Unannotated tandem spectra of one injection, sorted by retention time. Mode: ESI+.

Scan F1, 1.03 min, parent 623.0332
- High, 30-100%: 623.0318,540.0054,477.9886
- Mid, 5-30%: 558.0159,475.9934,393.9696,455.9870,415.9721,413.9761,331.9541,541.0101,351.9604,457.9809,289.9447,478.9890
- Low, 0-5%: 353.9547,287.9473,269.9397,559.0201,373.9643

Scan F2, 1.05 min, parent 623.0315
- High, 30-100%: 623.0316,540.0059,477.9892,558.0177
- Mid, 5-30%: 475.9923,393.9690,455.9859,413.9770,415.9734,541.0084,331.9530,351.9590,289.9437,478.9883,457.9817,333.9482
- Low, 0-5%: 559.0214,353.9577,287.9473,391.9755,269.9385,373.9655

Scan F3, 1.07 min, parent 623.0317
- High, 30-100%: 623.0318,540.0057,477.9886,558.0175
- Mid, 5-30%: 455.9869,475.9926,393.9702,413.9757,415.9724,541.0086,331.9527,351.9594,289.9445,457.9845
- Low, 0-5%: 287.9482,478.9907,391.9722,290.9292,395.9662

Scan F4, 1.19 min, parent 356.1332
- High, 30-100%: 132.0853,133.0530
- Mid, 5-30%: 178.0866,116.0764,130.0738,213.0997,292.1167,173.0967,310.1317,157.1334,231.1058,161.0899,133.0869,139.1051,156.0775,181.1044,214.1496,129.0732,143.0834,196.1476,219.0335,120.0783

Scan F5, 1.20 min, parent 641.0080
- High, 30-100%: 602.0167
- Mid, 5-30%: 641.0078,409.0072,518.0139,603.0206,359.1368,540.0057,578.1220,369.1320,277.0398,378.9666,391.1975,327.1787,370.6506,578.2421,367.1856,415.9887,465.1965,274.9430,324.1509,485.1544,111.0457

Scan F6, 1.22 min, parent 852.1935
- High, 30-100%: 231.1709,622.0329
- Mid, 5-30%: 229.1567,232.1720,623.0400,116.0760,185.1673,132.1026
- Low, 0-5%: 621.8884,539.9991,622.9904,233.1454,452.1824,652.1151,285.1671,370.1220,230.1419

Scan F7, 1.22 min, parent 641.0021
- High, 30-100%: 602.0162
- Mid, 5-30%: 641.0007,169.1336,324.1140,540.0110,403.0495,371.1075,129.0650,268.9796,373.1144,541.0748,256.1255,603.0219,285.1478,430.7114,620.2914,271.9645,281.0929,278.0327,432.6868,624.0853,619.1126

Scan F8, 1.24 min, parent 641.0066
- High, 30-100%: 602.0308,641.0143
- Mid, 5-30%: 601.9686,191.9683,497.1416,603.0281,335.0580,352.1599,393.9857,161.0130,604.0132,582.0092,172.1209,360.1489,572.1910,525.1431,375.0930,151.0411,241.1091,329.1937,371.1617,245.9870

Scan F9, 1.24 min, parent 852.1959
- High, 30-100%: 231.1702,622.0251,229.1557
- Mid, 5-30%: 232.1773,623.0358,644.0129,116.0715,229.0648,624.0256,525.4232,233.1467,216.1253,484.1317,117.0786,383.1735,366.1842,729.0840,497.5184,132.0953,138.0641,445.0598,174.0542

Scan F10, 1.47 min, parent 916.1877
- High, 30-100%: 136.0793,295.1637
- Mid, 5-30%: 137.0801,622.0352,293.1707,296.1633,249.1626,278.1401,295.1183,236.1158,130.0921
- Low, 0-5%: 644.0383,296.0572,291.1390,553.0314,340.1426,185.1276

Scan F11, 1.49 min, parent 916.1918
- High, 30-100%: 136.0793,295.1632,293.1721
- Mid, 5-30%: 622.0271,644.0236,296.1687,297.1692,297.1261,137.0879,278.1348,645.0281,136.0491,249.1568,295.0779,299.1284
- Low, 0-5%: 572.1218,294.1867,205.0740,305.0946,397.2143,495.2769,670.1480

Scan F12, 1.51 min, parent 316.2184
- High, 30-100%: 216.1245,159.0673,173.1304
- Mid, 5-30%: 116.0748,99.0489,316.2137,199.1841,176.0933,217.1297,170.0606,171.1521,102.0933,159.0970,118.0926,128.1103,201.1214,226.1245,192.0619,116.1137,171.1820,187.1525,143.1207

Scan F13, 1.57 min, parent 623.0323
- High, 30-100%: 540.0062,623.0325,477.9889,558.0157
- Mid, 5-30%: 475.9930,393.9692,455.9864,413.9758,415.9718,541.0100,331.9529,351.9597,289.9429,457.9832,478.9869,353.9544,269.9369
- Low, 0-5%: 395.9661,287.9473,559.0221,373.9618,291.9395

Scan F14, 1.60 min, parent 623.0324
- High, 30-100%: 540.0060,623.0328,477.9893,558.0166
- Mid, 5-30%: 475.9937,393.9703,455.9871,413.9756,415.9711,541.0078,331.9539,351.9590,289.9437,457.9814
- Low, 0-5%: 353.9546,269.9374,291.9380,287.9469,478.9874,329.9593,290.9267,559.0213

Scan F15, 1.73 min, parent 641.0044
- High, 30-100%: 602.0259
- Mid, 5-30%: 603.0190,640.9957,582.0099,540.0087,326.0905,604.0245,582.0557,354.1589,245.1835,371.1481,401.0188,256.1427,401.2878,125.0099,382.0615,581.9199,509.2419,542.0208,302.1662,253.0373,522.7375

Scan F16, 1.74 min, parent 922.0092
- High, 30-100%: 922.0135
- Mid, 5-30%: 644.0084,305.1297,137.0827
- Low, 0-5%: 718.5128,510.5541,336.0978,523.1554,320.9892,598.1694,637.2617,185.1362,455.0756,678.9924,306.1426,298.1314,431.0561

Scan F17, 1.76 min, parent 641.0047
- High, 30-100%: 602.0206,603.0206,582.0211
- Mid, 5-30%: 373.0834,311.9717,526.0147,159.0800,271.0740,289.1110,497.9511,310.9882,576.0166,301.0257,352.1789,454.0976,137.0773,286.0999

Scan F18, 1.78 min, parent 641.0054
- High, 30-100%: 602.0275
- Mid, 5-30%: 540.0014,562.0121,281.1134,518.0019,603.0322,311.1299,354.2006,456.5024,138.0485,601.9417,637.9804,377.1623,132.1063,537.1379,365.1776,362.0513,553.9686,371.1744,360.1875,455.1745,369.1204

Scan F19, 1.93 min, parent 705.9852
- High, 30-100%: 644.0105,705.9794
- Mid, 5-30%: 602.0155,540.0026,665.9781,645.0027,582.0398,622.0489,550.1525,646.0158,277.1003,205.0960,287.9801,143.1200,685.9877,422.2683,512.9121,343.0379,649.1611,199.1803
- Low, 0-5%: 261.1038

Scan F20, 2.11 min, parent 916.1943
- High, 30-100%: 136.0800,295.1656
- Mid, 5-30%: 293.1754,296.1667,622.0320,278.1450,249.1658,291.1499,644.0275,295.1021,295.1261
- Low, 0-5%: 645.0121,509.0225,137.0832,297.1728,241.1255,121.0717,294.1562,250.1361,251.1409,821.3160,275.0721

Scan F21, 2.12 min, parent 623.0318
- High, 30-100%: 540.0060,623.0332,477.9888,558.0179
- Mid, 5-30%: 475.9924,393.9695,455.9866,413.9751,415.9712,541.0104,331.9532,351.9581,457.9826,289.9435,290.9272
- Low, 0-5%: 333.9499,478.9883,353.9576,269.9362,395.9688,329.9588,287.9478

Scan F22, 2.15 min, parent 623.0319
- High, 30-100%: 540.0057,623.0319,477.9886,558.0162
- Mid, 5-30%: 475.9923,393.9695,455.9867,415.9721,413.9754,331.9526,541.0086,351.9582,289.9421,457.9845,395.9647
- Low, 0-5%: 559.0201,287.9480,290.9277,373.9629,333.9480,353.9539,478.9854

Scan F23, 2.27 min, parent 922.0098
- High, 30-100%: 922.0182,301.0719
- Mid, 5-30%: 305.1348,287.1402,302.0690,303.0670
- Low, 0-5%: 297.1666,299.0605,552.1738,159.0908,769.9865,301.1365,316.9613,443.0794,481.2079,676.2693,803.3481,603.2370,622.3019,305.2585,596.4504,274.0639

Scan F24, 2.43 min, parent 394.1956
- High, 30-100%: 187.1461,120.0847,136.0779,213.1250,137.0824
- Mid, 5-30%: 233.1672,142.1256,101.0758,188.0756,227.1053,116.0752,149.0280,201.0582,249.1517,188.1451,202.1233,145.0420,283.1294,120.0185,182.1322,275.1366,185.1656

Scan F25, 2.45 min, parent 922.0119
- High, 30-100%: 301.0728,922.0145
- Mid, 5-30%: 303.0700,302.0740,622.0429
- Low, 0-5%: 623.0182,451.1835,170.0695,442.0793,560.6259,370.1145,565.9728,197.0792,791.0139,299.0485,789.9785,132.1098,560.1808,667.4503,213.1288,419.1801,145.0512

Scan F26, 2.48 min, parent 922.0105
- High, 30-100%: 301.0732,922.0123
- Mid, 5-30%: 302.0741,304.1635,273.1496
- Low, 0-5%: 159.0931,142.0236,622.0350,159.0668,288.1143,304.1031,303.0723

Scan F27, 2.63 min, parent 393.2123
- High, 30-100%: 183.1138,120.0839,136.0794,182.1293,393.2098,200.1428,116.0742
- Mid, 5-30%: 166.0868,201.1262,180.1062,249.1228,121.0875,213.1694,100.0464,166.0534,130.0548,110.0783,164.0363,228.1323,207.1128,277.1233,249.1624

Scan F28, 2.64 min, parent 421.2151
- High, 30-100%: 133.0528,276.1441
- Mid, 5-30%: 258.1336,144.1028,293.1183,149.0762,136.0779,405.1705,187.1133,262.1299,213.1220,132.1051,141.1037,223.0471,277.1458,180.0652,126.0600,184.0934,116.9888,213.0789
- Low, 0-5%: 103.0454,159.0677

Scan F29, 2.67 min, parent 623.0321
- High, 30-100%: 540.0060,623.0325,477.9885,558.0156
- Mid, 5-30%: 475.9925,393.9703,455.9879,415.9720,331.9541,413.9746,541.0084,351.9591,289.9428,457.9840,478.9861,269.9373
- Low, 0-5%: 291.9372,395.9655,287.9481,559.0228,353.9553,329.9574

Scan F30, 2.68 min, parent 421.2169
- High, 30-100%: 133.0530,276.1443,262.1274,144.1044
- Mid, 5-30%: 258.1315,277.1465,136.0812,120.0866,98.0990,216.1228
- Low, 0-5%: 115.0454,116.0735,244.1190,323.1381,149.0796,243.1650,161.0462,145.1094,134.0572,363.1576

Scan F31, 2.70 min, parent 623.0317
- High, 30-100%: 540.0051,623.0322,477.9891,558.0158
- Mid, 5-30%: 393.9701,475.9938,455.9864,413.9754,415.9710,331.9532,541.0073,351.9585,289.9419,457.9820,353.9553
- Low, 0-5%: 269.9364,478.9891,287.9476,373.9636,290.9275,333.9503,395.9632

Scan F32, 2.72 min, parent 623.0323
- High, 30-100%: 540.0059,623.0319,477.9895,558.0170
- Mid, 5-30%: 393.9695,475.9942,455.9861,413.9744,415.9721,331.9539,541.0092,351.9596,457.9827,289.9442,329.9565
- Low, 0-5%: 395.9651,353.9566,287.9479,290.9270,373.9638,291.9391,333.9494

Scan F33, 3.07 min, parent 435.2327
- High, 30-100%: 133.0522,276.1443
- Mid, 5-30%: 234.1115,258.1332,120.0841,132.0688,277.1463,144.1049,338.2045,245.1500,191.1202,235.1150,187.1481,115.0454,134.0548,178.0510,145.1095,196.0992,192.0679
- Low, 0-5%: 204.1057,142.0554,261.1423

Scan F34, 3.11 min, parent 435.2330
- High, 30-100%: 133.0527,276.1443
- Mid, 5-30%: 258.1326,144.1052,277.1471,98.1025,134.0568,230.1395
- Low, 0-5%: 115.0432,234.1123,259.1347,240.1219,257.1885

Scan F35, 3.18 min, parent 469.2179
- High, 30-100%: 276.1444,133.0530,214.1555,197.1295
- Mid, 5-30%: 196.1472,258.1337,242.1505,277.1431,224.1394,144.1039,215.1421,229.1483,259.1345,243.1385,225.1208,337.2209,115.0434,169.1352
- Low, 0-5%: 98.1009,134.0582,116.0756,355.2305

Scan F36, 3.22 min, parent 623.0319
- High, 30-100%: 540.0044,623.0320,477.9880,558.0153
- Mid, 5-30%: 393.9696,475.9924,455.9857,415.9716,413.9757,541.0073,331.9534,351.9601,289.9437,457.9829,373.9634
- Low, 0-5%: 353.9551,559.0227,333.9471,287.9480,478.9889,290.9265,291.9402

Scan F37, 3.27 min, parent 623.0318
- High, 30-100%: 623.0315,540.0052,477.9886,558.0164
- Mid, 5-30%: 393.9695,475.9937,455.9873,413.9762,415.9717,541.0090,331.9532,289.9440,351.9600,457.9816
- Low, 0-5%: 478.9838,395.9662,333.9488,349.9639,291.9359,373.9631

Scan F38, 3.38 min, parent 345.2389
- High, 30-100%: 114.1325
- Mid, 5-30%: 120.0851,233.1666,175.1212,288.2032,185.1069,115.1351,261.1621,271.1765,234.1693
- Low, 0-5%: 114.0973,239.1504

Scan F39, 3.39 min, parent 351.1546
- High, 30-100%: 234.1121,178.0515,192.0690
- Mid, 5-30%: 235.1165,179.0542,192.0326,349.1172,213.1225,166.0452,159.1216,183.1165,120.0852,175.1511,207.1406,146.0608,168.0248,159.0852,186.0506
- Low, 0-5%: 103.0554,205.1645,193.0845,247.9303

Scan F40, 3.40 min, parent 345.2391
- High, 30-100%: 114.1322
- Mid, 5-30%: 120.0847,233.1655,175.1197,185.1052,288.2030,115.1345,261.1638
- Low, 0-5%: 271.1738,234.1712,114.0949,158.0973,142.0912

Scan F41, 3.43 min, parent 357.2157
- High, 30-100%: 216.1234,202.1085
- Mid, 5-30%: 159.0642,217.1269,123.1220,115.0451,145.0542,245.1516,176.0910,199.1809,144.0697,200.1836,242.1369,227.1820,355.1763,171.1203,99.0498,147.1206,212.0982,197.1317,124.1266,187.1475

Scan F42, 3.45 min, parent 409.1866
- High, 30-100%: 132.0844,216.1138,187.0876,159.0948
- Mid, 5-30%: 169.0803,171.0945,120.0853,170.0614,199.0903,130.0690,188.0888,244.1085,217.1187,198.1041,181.0781,144.0849,158.0853,146.0608,133.0850,183.0907
- Low, 0-5%: 166.0908,228.0837

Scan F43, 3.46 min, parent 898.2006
- High, 30-100%: 277.1779
- Mid, 5-30%: 278.1786,644.0127
- Low, 0-5%: 645.0140

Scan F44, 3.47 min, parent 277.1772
- High, 30-100%: 277.1768,178.0521,234.1128,166.0512
- Mid, 5-30%: 120.0850,123.0473,161.0937,133.1014,234.1474,159.0827,261.1962,109.0720
- Low, 0-5%: 141.1089,185.1045,150.0576,154.0215,179.0507,137.0269,97.0387,183.0843,261.1164,238.0762

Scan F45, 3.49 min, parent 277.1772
- High, 30-100%: 277.1771,178.0505
- Mid, 5-30%: 234.1137,166.0537,120.0861,177.0536,232.1015,119.0905,147.0818,145.0512,233.1257,222.0396,237.1166
- Low, 0-5%: 121.0282,233.1515,151.0487,192.0218,123.1118,123.0498,136.0654,148.0946,259.1686

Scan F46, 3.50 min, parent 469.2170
- High, 30-100%: 133.0531,310.1285,132.0837
- Mid, 5-30%: 292.1154,120.0831,178.0876,134.0580,133.0858,311.1293,115.0434,467.2167,291.1695,292.1725,161.0459,467.2534
- Low, 0-5%: 338.0338,469.2123,466.2269,185.1355,302.1152,187.0921,450.2620

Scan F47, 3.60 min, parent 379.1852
- High, 30-100%: 234.1136,220.0978,178.0519
- Mid, 5-30%: 166.0525,235.1165,221.0998,179.0550
- Low, 0-5%: 192.0658

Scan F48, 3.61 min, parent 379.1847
- High, 30-100%: 220.0979,234.1134
- Mid, 5-30%: 178.0530,221.1005,220.0641,166.0509,222.0758,235.1161
- Low, 0-5%: 204.0655,192.0658

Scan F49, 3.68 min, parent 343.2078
- High, 30-100%: 343.2088
- Mid, 5-30%: 325.1978,143.0361
- Low, 0-5%: 198.1900,307.1852,109.1056,223.1730,189.1294,123.1194,202.1147,326.2018,95.0954,245.1564,183.1197,160.0889,323.1276,230.0639,341.2594,128.9856,175.1192,299.1596,174.0580

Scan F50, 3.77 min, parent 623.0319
- High, 30-100%: 540.0058,623.0322,477.9883,558.0162
- Mid, 5-30%: 393.9696,455.9871,475.9927,413.9769,415.9727,331.9534,541.0090,351.9594,289.9420,457.9834,353.9546,395.9667
- Low, 0-5%: 290.9281,478.9876,373.9616,333.9499,125.9949,287.9472

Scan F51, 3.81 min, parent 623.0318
- High, 30-100%: 540.0054,623.0312,477.9885,558.0157
- Mid, 5-30%: 475.9933,393.9705,455.9868,413.9764,331.9538,415.9722,541.0076,289.9434,351.9594,457.9846
- Low, 0-5%: 478.9845,373.9651,353.9552,395.9661,333.9493,559.0182,329.9583,352.9465

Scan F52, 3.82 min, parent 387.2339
- High, 30-100%: 387.2334
- Mid, 5-30%: 369.2260,173.0801,187.0599
- Low, 0-5%: 303.1922,225.1569,371.2327,176.0720,193.0944,121.1061,177.1285,370.2246,295.2023,128.1106,173.1290,137.0986,183.1167,261.1862,169.0226,188.0670,198.9800,219.1155

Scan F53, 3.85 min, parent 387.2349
- High, 30-100%: 387.2326
- Mid, 5-30%: 173.0719,385.1653,369.2376,339.1469,176.0713
- Low, 0-5%: 229.0594,371.1841,185.1274,112.0932,182.0832,159.0801,144.0824,255.1264,285.0530,135.0927,269.1981,109.0708,187.0592,290.1532,385.2923,125.0411

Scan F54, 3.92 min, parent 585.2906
- High, 30-100%: 232.0977,213.1237
- Mid, 5-30%: 234.1118,116.0748,233.1037,558.0096,184.0743,214.1268,317.1859,156.0833,211.1128,185.1615,202.1048,179.1054,232.0583,200.1788,560.0116,117.0787,178.0531,263.1438,120.0861,127.0887

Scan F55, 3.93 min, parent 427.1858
- High, 30-100%: 234.1135,178.0520
- Mid, 5-30%: 266.0798,192.0685,235.1149,267.0862,179.0551,236.0591

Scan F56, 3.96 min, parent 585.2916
- High, 30-100%: 232.0968,213.1231
- Mid, 5-30%: 234.1122,233.1019,214.1253,345.1747,317.1811,373.1717,184.0736,116.0740,178.0507
- Low, 0-5%: 558.0139,346.1801,543.2941,235.1181

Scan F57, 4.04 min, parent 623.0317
- High, 30-100%: 540.0059,623.0319,213.1246,268.0970,477.9885,558.0156
- Mid, 5-30%: 393.9698,475.9927,455.9880,296.0918,413.9771,415.9713,331.9536,541.0106,269.1005,351.9587,457.9815,214.1276,289.9434
- Low, 0-5%: 353.9550,333.9485,287.9472

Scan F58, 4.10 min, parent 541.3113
- High, 30-100%: 541.3088
- Mid, 5-30%: 161.1024,191.1036,119.0894,289.1028,525.3235,121.1072,219.1216,229.0975,161.1411,239.1477,215.1319,277.2138,307.1704,226.1561,241.1067,276.1917,152.0501,237.0866,227.1255,471.2105,198.1267

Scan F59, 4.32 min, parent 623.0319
- High, 30-100%: 540.0043,623.0316,477.9882,558.0151
- Mid, 5-30%: 475.9913,393.9691,455.9846,413.9746,415.9702,331.9517,541.0078,351.9580,457.9847,289.9419,353.9530
- Low, 0-5%: 559.0179,291.9382,269.9375,329.9565,373.9640,395.9655,333.9485

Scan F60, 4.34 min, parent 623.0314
- High, 30-100%: 540.0059,623.0315,477.9886,558.0164
- Mid, 5-30%: 393.9693,455.9872,475.9921,413.9752,415.9710,541.0098,331.9525,351.9594,289.9424,457.9843
- Low, 0-5%: 373.9622,395.9666,478.9903,290.9276,353.9542,329.9566,269.9371,559.0168

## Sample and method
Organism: Trachymyrmex septentrionalis fungus garden with Trichoderma
Instrument: impact
Preparation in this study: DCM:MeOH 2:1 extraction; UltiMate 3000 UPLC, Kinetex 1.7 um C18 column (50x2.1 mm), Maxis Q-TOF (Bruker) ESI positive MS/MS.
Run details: material: fungus garden; treatment: Trichoderma sp. JKS1921; extract: dichloromethane-methanol 2:1
Study: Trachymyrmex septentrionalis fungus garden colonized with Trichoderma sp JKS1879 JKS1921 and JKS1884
